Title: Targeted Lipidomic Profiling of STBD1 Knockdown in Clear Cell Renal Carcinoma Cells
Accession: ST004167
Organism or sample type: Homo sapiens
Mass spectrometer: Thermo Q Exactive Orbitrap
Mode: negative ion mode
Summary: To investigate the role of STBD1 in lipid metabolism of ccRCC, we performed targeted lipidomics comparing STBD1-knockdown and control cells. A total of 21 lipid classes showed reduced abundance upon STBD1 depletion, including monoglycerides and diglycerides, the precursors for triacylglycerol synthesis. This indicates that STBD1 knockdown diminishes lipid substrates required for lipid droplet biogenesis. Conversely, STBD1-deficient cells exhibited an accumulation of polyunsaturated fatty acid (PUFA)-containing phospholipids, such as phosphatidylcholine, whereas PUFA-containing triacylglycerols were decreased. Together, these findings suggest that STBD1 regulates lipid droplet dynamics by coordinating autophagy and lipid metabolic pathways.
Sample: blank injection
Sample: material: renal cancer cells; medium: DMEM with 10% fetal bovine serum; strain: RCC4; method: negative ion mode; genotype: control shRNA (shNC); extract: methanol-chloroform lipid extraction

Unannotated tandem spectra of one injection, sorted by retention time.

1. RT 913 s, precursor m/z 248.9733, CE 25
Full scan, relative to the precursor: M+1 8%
112.984 2
248.973 100

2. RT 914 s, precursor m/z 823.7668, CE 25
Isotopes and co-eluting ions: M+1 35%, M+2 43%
108.038 100
193.849 89
503.297 92
545.074 92
637.269 92

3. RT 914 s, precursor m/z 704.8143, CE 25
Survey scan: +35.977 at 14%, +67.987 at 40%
92.926 60
97.982 37
102.955 65
145.179 35
228.903 56
296.890 31
347.985 37
372.458 35
580.699 100

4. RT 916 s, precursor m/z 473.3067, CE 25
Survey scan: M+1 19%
118.876 99
132.963 100
187.079 91
250.769 91

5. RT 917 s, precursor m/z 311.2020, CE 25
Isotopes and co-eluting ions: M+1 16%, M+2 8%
103.902 4
112.964 4
146.960 4
149.097 17
174.955 50
303.031 4
311.199 100

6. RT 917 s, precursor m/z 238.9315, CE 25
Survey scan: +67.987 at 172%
102.956 100
112.984 9
195.139 7

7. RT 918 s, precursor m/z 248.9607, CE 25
112.984 100

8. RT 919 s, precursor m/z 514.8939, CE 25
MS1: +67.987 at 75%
174.955 100
219.179 20
242.944 75
332.368 17
434.427 26

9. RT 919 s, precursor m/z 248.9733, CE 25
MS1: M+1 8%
112.984 2
248.973 100

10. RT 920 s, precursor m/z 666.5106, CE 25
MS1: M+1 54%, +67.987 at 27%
78.957 14
152.995 35
193.129 14
241.218 100
251.290 13
288.293 31
377.209 59
391.737 14
395.218 15
666.515 19

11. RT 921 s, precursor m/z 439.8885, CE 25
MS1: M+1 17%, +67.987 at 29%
97.476 51
109.453 45
195.472 41
235.926 100
282.124 37
432.557 47

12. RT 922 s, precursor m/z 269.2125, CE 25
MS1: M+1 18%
130.863 6
269.212 100

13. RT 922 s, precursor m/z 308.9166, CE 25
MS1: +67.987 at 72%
76.996 8
104.953 100
112.984 15
220.854 12

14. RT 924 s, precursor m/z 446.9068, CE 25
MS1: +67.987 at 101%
85.282 16
89.976 16
97.476 69
98.373 16
103.198 20
174.956 100
188.657 15
242.944 42

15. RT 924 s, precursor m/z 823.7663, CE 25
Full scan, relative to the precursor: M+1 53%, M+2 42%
173.870 30
300.680 31
304.878 28
580.771 100

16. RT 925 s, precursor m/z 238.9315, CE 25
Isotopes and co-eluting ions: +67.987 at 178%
101.891 4
102.956 100
112.984 11
195.139 9
199.141 4
219.992 4

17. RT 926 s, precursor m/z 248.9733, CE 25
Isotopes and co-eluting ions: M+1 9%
112.984 2
248.973 100

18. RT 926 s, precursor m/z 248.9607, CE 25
112.984 100

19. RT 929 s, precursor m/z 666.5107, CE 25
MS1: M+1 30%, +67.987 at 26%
78.957 22
88.913 13
152.995 66
241.217 100
288.293 35
318.296 16
343.314 17
377.211 54
377.373 16
666.511 28

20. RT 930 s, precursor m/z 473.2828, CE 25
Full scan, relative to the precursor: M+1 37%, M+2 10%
87.559 5
88.403 5
91.715 6
97.475 13
97.481 11
118.149 6
298.469 6
445.923 6
473.283 100

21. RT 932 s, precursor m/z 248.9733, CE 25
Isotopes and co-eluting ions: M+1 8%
112.984 2
248.973 100

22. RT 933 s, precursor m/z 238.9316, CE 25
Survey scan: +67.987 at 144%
102.955 100
112.984 12
119.077 5
195.139 15
226.841 5

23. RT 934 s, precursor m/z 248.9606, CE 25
112.984 100

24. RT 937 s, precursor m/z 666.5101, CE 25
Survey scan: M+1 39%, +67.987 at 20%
152.995 66
241.217 79
288.293 42
377.209 45
395.217 27
475.672 23
580.749 100
666.506 46

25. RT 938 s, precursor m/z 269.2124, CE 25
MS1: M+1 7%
107.048 5
269.213 100

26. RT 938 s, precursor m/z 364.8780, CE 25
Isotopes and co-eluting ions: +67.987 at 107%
92.926 100
102.955 60
181.150 22
228.903 28

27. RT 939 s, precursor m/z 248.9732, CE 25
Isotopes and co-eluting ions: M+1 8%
112.984 2
248.973 100

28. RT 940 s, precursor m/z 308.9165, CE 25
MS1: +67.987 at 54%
104.953 100
106.063 7
112.984 11
125.071 8
128.031 7
164.202 8

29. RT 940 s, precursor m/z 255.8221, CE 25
118.159 6
119.946 14
219.845 100

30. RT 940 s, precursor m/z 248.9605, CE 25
112.984 100

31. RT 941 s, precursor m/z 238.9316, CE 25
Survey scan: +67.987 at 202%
102.955 100
112.984 7
172.211 4
195.139 7

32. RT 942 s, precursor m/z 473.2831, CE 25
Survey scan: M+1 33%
112.898 98
112.984 78
118.881 89
199.036 84
343.382 100

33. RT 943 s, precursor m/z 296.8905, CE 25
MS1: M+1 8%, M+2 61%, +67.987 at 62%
92.927 100
102.955 66
160.976 9
244.912 11

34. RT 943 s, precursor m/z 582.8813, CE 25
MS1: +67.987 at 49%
118.108 26
131.910 27
152.885 29
174.956 91
177.181 28
193.952 30
202.037 31
242.943 100
340.413 28
403.002 34

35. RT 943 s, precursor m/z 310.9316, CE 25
144.183 7
146.960 8
149.096 26
174.955 100
230.150 10
289.688 6

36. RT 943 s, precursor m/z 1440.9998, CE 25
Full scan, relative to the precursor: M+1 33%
152.996 99
161.148 71
339.808 83
407.373 70
1247.199 100
1425.205 93

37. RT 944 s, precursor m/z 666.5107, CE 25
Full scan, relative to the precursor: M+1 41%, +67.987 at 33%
78.957 16
89.860 16
152.995 49
217.060 16
241.218 100
288.294 32
377.210 40
666.507 20

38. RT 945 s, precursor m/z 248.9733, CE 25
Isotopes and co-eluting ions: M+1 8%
112.984 2
248.973 100

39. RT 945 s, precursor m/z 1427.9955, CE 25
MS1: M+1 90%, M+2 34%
78.957 26
152.995 62
253.218 34
281.249 100
389.210 25
417.241 37
435.252 15
435.878 12
671.467 18
699.496 23

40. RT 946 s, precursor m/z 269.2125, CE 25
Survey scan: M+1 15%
97.478 14
269.212 100

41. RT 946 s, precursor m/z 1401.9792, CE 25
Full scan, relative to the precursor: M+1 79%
78.957 46
152.995 63
227.203 25
253.218 32
255.233 37
281.250 100
417.239 40
709.802 22
804.106 22
1392.868 26

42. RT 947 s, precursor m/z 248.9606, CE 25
112.984 100

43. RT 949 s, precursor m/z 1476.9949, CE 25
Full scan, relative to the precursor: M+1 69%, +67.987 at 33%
175.880 46
281.248 100
354.062 43
368.198 41
577.087 46
1339.364 58

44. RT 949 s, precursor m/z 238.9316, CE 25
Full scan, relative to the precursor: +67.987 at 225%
77.899 5
102.955 100
112.984 9
195.139 10

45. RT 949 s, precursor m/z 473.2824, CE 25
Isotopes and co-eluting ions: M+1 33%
160.027 5
296.246 4
307.988 5
438.402 5
473.283 100

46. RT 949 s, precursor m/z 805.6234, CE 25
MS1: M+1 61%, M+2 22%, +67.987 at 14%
83.873 11
188.132 9
384.048 12
627.520 100
711.855 11
759.615 22

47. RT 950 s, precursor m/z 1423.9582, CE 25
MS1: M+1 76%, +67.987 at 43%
116.126 27
118.090 29
153.126 30
281.248 36
327.721 28
348.796 29
580.724 100
781.225 30
1170.421 29
1336.904 30

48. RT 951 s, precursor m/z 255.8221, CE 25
111.887 4
119.946 11
219.845 100

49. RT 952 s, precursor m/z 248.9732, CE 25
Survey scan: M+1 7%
112.984 2
248.973 100

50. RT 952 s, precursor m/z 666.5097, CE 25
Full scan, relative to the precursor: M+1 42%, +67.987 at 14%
152.995 40
241.217 100
288.293 31
377.212 39

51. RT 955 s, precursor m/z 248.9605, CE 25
112.984 100

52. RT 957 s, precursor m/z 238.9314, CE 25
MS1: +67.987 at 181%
88.865 4
102.956 100
112.984 8
141.992 4
176.895 4
195.139 9
214.776 4
221.158 4

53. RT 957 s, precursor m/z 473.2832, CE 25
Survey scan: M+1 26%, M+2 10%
104.060 8
234.074 8
282.934 8
360.903 6
473.283 100

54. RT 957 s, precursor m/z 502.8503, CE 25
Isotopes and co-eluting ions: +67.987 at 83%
94.923 100
117.122 33
225.004 37
230.899 79
231.039 32
285.875 38
339.214 34
351.269 35
352.895 36
375.762 38

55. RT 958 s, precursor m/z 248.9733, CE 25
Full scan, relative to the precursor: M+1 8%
112.984 2
248.973 100

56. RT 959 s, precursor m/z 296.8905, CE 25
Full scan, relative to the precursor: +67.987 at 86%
92.927 100
97.480 10
102.345 8
102.955 54
118.565 9
158.502 9
230.655 9

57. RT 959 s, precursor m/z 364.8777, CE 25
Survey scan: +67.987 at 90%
77.471 26
92.926 100
102.955 93
109.594 30
116.664 28
171.456 28
177.913 25
192.262 29

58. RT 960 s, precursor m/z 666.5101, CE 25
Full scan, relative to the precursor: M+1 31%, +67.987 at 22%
152.995 65
226.952 27
241.216 100
288.292 49
308.944 27
377.209 45

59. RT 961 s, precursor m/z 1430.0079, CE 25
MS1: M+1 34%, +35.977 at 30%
78.957 23
152.995 35
255.232 38
281.249 100
391.225 34
417.242 30
673.488 29
699.497 23
1070.517 22
1106.320 25

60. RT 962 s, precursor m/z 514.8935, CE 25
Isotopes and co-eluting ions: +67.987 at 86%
151.197 18
174.955 100
205.017 14
242.944 67
260.178 17

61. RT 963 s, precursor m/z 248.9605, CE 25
112.984 100

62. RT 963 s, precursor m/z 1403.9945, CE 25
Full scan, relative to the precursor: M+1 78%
78.957 35
152.995 53
255.234 99
281.249 100
391.224 39
409.237 23
417.241 31
673.480 53
1226.000 14
1403.977 25

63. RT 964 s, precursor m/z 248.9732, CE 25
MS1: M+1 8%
112.984 2
248.973 100

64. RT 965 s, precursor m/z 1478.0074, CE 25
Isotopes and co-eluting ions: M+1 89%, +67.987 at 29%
163.956 15
253.831 17
281.247 100
360.767 17
686.037 17
857.467 21
1034.510 19
1081.550 17
1229.438 16

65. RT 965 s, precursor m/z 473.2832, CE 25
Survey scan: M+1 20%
131.061 5
169.180 5
216.135 5
230.225 7
251.180 5
258.222 5
473.282 100

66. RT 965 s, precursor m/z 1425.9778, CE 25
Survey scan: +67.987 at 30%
255.233 62
281.249 95
301.028 35
335.889 34
383.916 36
543.239 40
550.260 34
831.456 39
1154.178 34
1425.958 100

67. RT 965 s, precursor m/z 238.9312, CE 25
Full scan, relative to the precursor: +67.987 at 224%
102.956 100
112.984 7
183.813 4
195.139 14

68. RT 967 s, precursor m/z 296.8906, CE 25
92.927 100
102.956 53
230.236 14

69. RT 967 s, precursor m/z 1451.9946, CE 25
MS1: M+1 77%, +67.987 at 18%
281.249 82
354.415 63
404.056 65
525.603 75
1291.072 80
1401.639 100

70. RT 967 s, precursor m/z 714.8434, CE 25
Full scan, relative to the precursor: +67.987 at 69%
102.955 73
238.932 73
242.938 27
306.917 27
390.818 25
580.717 100

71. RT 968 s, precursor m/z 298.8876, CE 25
94.924 100
102.955 38
104.952 29
119.133 16
153.972 14
193.179 14
297.086 17

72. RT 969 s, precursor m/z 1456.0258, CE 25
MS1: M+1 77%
78.957 19
152.995 36
281.249 100
283.265 12
417.241 36
435.253 16
699.492 19
701.349 10
788.987 9
988.442 8

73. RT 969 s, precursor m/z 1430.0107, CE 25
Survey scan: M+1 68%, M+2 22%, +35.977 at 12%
78.957 47
85.934 21
152.995 35
194.924 21
203.966 22
255.233 67
281.249 100
391.226 29
486.252 23
919.620 26

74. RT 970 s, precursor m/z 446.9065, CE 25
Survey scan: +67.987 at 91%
77.289 15
84.651 13
97.479 52
117.244 13
117.773 14
152.755 15
174.955 100
238.518 15
242.943 30
360.526 14

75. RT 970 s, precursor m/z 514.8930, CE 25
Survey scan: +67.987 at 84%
75.362 21
97.477 100
97.784 21
107.683 24
174.956 82
242.944 36

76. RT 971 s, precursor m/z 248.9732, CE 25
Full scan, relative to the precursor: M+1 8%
112.984 2
248.973 100

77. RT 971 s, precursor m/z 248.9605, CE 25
112.984 100

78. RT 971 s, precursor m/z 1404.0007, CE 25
78.957 34
152.995 37
255.234 100
281.249 68
377.976 31
619.172 30
673.486 64
674.485 35
846.135 35
1100.343 37

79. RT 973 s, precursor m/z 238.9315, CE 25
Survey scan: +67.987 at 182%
102.956 100
112.984 7
195.139 12
225.738 4

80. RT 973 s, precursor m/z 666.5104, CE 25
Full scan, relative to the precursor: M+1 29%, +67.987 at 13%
78.957 58
116.114 30
152.995 45
241.217 100
288.293 59
377.211 68
399.429 36
426.494 30
658.603 32
666.509 45

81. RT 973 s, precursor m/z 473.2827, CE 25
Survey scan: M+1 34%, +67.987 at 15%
89.865 5
110.017 6
110.054 5
135.843 5
156.112 5
280.699 6
473.283 100

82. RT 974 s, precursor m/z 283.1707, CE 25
107.048 22
163.112 16
170.205 12
201.025 12
217.124 13
239.201 16
283.168 100

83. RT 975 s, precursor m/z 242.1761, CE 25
174.955 100
179.109 9
202.045 8
225.149 17
242.176 79

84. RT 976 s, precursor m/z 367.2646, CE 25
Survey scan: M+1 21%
94.923 29
157.911 9
187.941 10
231.931 18
367.264 100

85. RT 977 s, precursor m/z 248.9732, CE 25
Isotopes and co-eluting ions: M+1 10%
112.984 4
248.973 100

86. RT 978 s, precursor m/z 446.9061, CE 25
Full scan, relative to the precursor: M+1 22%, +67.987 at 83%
97.478 29
100.428 14
169.662 16
174.955 100
178.653 13
242.943 30
250.087 13
268.591 12

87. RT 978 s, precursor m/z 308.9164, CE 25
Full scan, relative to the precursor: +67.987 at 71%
89.990 6
104.953 100
112.984 13
172.941 7
188.780 6
220.852 7
295.224 7

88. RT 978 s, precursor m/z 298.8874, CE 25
76.084 9
92.051 10
94.924 100
102.955 23
104.952 18
117.925 9

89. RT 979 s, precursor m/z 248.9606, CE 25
112.984 100

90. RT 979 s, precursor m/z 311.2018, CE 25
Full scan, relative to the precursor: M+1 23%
84.084 3
149.096 19
174.955 40
222.851 5
230.185 5
230.206 4
288.886 4
311.200 100

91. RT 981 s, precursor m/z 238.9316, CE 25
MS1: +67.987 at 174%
87.064 3
102.956 100
105.088 3
112.984 10
122.971 4
134.109 4
195.138 9
222.259 3

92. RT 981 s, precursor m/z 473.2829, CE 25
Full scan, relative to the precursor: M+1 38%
77.203 6
97.474 9
97.480 9
122.281 7
144.549 7
395.686 6
456.953 7
473.282 100

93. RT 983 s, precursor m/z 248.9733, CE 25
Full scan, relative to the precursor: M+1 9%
112.984 2
248.973 100

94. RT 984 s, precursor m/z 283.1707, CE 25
77.038 19
98.884 19
107.049 28
163.113 26
201.212 17
283.167 100

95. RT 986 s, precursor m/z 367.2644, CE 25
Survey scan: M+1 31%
94.923 29
115.066 11
116.887 10
137.175 9
187.941 16
188.000 9
231.932 22
274.227 9
367.264 100

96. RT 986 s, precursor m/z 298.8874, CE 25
94.924 100
102.955 25
104.952 17
168.172 8

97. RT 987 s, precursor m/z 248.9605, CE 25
112.984 100

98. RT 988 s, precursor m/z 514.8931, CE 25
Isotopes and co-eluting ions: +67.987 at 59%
95.329 18
97.475 17
174.956 100
242.943 53
463.887 18

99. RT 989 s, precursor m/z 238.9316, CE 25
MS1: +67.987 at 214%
95.991 4
102.956 100
112.984 9
195.139 12
213.833 4

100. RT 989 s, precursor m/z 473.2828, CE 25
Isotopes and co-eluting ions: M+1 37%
111.041 7
155.999 6
217.072 6
280.340 6
473.284 100

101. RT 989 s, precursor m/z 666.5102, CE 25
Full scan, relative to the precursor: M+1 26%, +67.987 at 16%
104.065 17
152.995 45
176.882 17
241.217 100
288.295 22
377.208 50
395.220 21
618.064 21
644.391 20

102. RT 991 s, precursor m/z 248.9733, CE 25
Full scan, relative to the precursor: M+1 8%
112.984 2
248.973 100

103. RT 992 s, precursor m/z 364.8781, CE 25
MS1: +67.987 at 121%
92.927 100
102.955 45
135.093 14
228.902 20
297.989 15
348.748 13

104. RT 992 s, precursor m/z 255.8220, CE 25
90.476 4
97.478 8
119.945 10
136.329 6
209.314 5
219.845 100
255.823 8

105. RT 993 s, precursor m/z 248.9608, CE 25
112.984 100

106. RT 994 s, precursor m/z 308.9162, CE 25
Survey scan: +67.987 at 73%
104.953 100
107.882 8
112.984 18
159.179 8
220.853 12

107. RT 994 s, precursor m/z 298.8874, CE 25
94.924 100
102.955 17
104.952 31
111.900 8

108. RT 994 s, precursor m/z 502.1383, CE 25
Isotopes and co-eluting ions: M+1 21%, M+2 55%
153.083 18
194.015 18
327.761 19
456.133 100

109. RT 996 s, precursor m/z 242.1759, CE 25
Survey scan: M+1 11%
125.898 13
129.070 11
143.908 12
146.960 19
161.943 10
174.955 62
174.968 10
181.159 21
242.177 100

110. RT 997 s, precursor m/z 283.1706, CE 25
107.048 29
110.147 14
163.112 22
283.167 100

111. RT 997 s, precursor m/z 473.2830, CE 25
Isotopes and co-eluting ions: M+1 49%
126.137 7
327.956 8
425.047 7
473.283 100

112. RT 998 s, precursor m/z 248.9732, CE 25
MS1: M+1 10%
112.984 3
248.973 100

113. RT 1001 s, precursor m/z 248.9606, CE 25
112.984 100

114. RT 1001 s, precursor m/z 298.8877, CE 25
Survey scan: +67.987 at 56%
94.924 100
102.955 28
104.953 20

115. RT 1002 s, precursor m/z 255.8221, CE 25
119.946 9
219.845 100

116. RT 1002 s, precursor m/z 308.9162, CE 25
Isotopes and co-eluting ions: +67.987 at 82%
104.953 100
112.984 20
179.983 8
220.278 8
220.853 15
224.268 8
289.819 8

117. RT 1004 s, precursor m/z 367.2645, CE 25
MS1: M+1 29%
94.923 27
147.925 11
187.941 18
231.929 8
287.179 8
367.264 100

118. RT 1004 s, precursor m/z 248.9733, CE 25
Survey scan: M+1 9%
112.984 3
248.973 100
